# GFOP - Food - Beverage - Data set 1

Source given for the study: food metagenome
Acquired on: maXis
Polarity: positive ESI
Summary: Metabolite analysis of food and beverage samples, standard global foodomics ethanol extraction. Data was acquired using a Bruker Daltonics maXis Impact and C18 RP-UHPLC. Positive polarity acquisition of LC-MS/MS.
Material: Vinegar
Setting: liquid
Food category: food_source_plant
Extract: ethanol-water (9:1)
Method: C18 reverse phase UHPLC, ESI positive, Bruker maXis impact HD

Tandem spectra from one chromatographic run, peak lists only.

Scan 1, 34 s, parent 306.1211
109.0274 | 1000
127.0380 | 752
162.0902 | 251
180.0650 | 170
304.1187 | 122
179.0937 | 119
140.0326 | 100
288.1231 | 96
260.0913 | 95
135.0433 | 81
123.0430 | 79
81.0329 | 77
110.0320 | 73
120.0801 | 71

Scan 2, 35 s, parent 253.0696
109.0275 | 1000
127.0378 | 746
166.0863 | 182
122.0951 | 158
120.0805 | 152
81.0330 | 96
108.0442 | 55
123.0431 | 53
110.0316 | 51
128.0416 | 38
150.0899 | 35
149.0582 | 31
165.1010 | 30

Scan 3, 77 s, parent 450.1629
109.0271 | 1000
127.0360 | 302
235.0583 | 159
253.0699 | 152
178.0852 | 150
123.0424 | 148
270.1086 | 147
288.1226 | 138
110.0314 | 137
364.1868 | 114
273.0927 | 111
211.1066 | 96
245.0446 | 87
163.0382 | 79

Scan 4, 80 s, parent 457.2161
455.1166 | 1000
373.1750 | 197
230.1386 | 89
421.1976 | 87
212.1269 | 76
197.1274 | 60
293.0587 | 57
136.0740 | 51
374.1764 | 46
280.1164 | 42
192.0662 | 42
403.1872 | 40
211.1065 | 38
437.1044 | 36

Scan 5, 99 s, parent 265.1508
120.0799 | 1000
221.1280 | 630
96.0440 | 156
103.0525 | 127
136.0378 | 111
121.0819 | 80
222.1320 | 72
121.0293 | 56
98.0948 | 50
233.0440 | 48
95.0485 | 46
158.0689 | 46
105.0679 | 42
205.0505 | 40

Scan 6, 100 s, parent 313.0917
149.0588 | 1000
109.0275 | 563
105.0326 | 322
147.0446 | 146
86.0969 | 137
96.0457 | 128
151.0357 | 97
311.0781 | 86
150.0623 | 67
177.0033 | 65
189.0545 | 65
69.0327 | 64
107.0486 | 58
119.0421 | 58

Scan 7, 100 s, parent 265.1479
120.0799 | 1000
221.1267 | 720
96.0442 | 205
136.0379 | 148
103.0532 | 115
121.0817 | 71
165.0668 | 69
119.0860 | 67
233.0425 | 64
109.0259 | 63
135.0794 | 53
222.1308 | 49
93.0695 | 48
158.0716 | 44

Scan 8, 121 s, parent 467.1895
467.1917 | 1000
465.1933 | 223
109.0301 | 101
259.0598 | 94
127.0381 | 72
288.0920 | 67
230.1409 | 64
212.1274 | 62
325.2142 | 61
111.0426 | 46
407.1272 | 46

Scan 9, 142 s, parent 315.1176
149.0579 | 1000
195.0907 | 373
105.0336 | 193
109.0266 | 158
150.0634 | 99
299.1046 | 84
206.0825 | 80
224.0947 | 66
173.0583 | 66
127.0371 | 65
201.0519 | 62
149.0130 | 59
145.0654 | 55
147.0420 | 46

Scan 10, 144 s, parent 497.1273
497.1271 | 1000
264.1211 | 135
283.1628 | 76
414.2034 | 66
265.1541 | 64
341.1879 | 62
128.0395 | 61
261.0344 | 59
251.1389 | 50

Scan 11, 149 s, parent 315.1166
149.0589 | 1000
195.0914 | 442
105.0333 | 409
109.0268 | 333
102.0919 | 125
145.0624 | 118
224.0948 | 107
299.1022 | 102
219.0645 | 95
106.0338 | 91
127.0367 | 91
206.0824 | 91
147.0433 | 76
150.0646 | 66

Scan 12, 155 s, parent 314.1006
149.0588 | 1000
195.0911 | 449
219.0642 | 213
102.0911 | 206
105.0318 | 203
109.0269 | 176
173.0604 | 122
145.0636 | 119
141.0548 | 90
299.1026 | 83
201.0539 | 73
206.0788 | 73
81.0697 | 63
312.1203 | 53
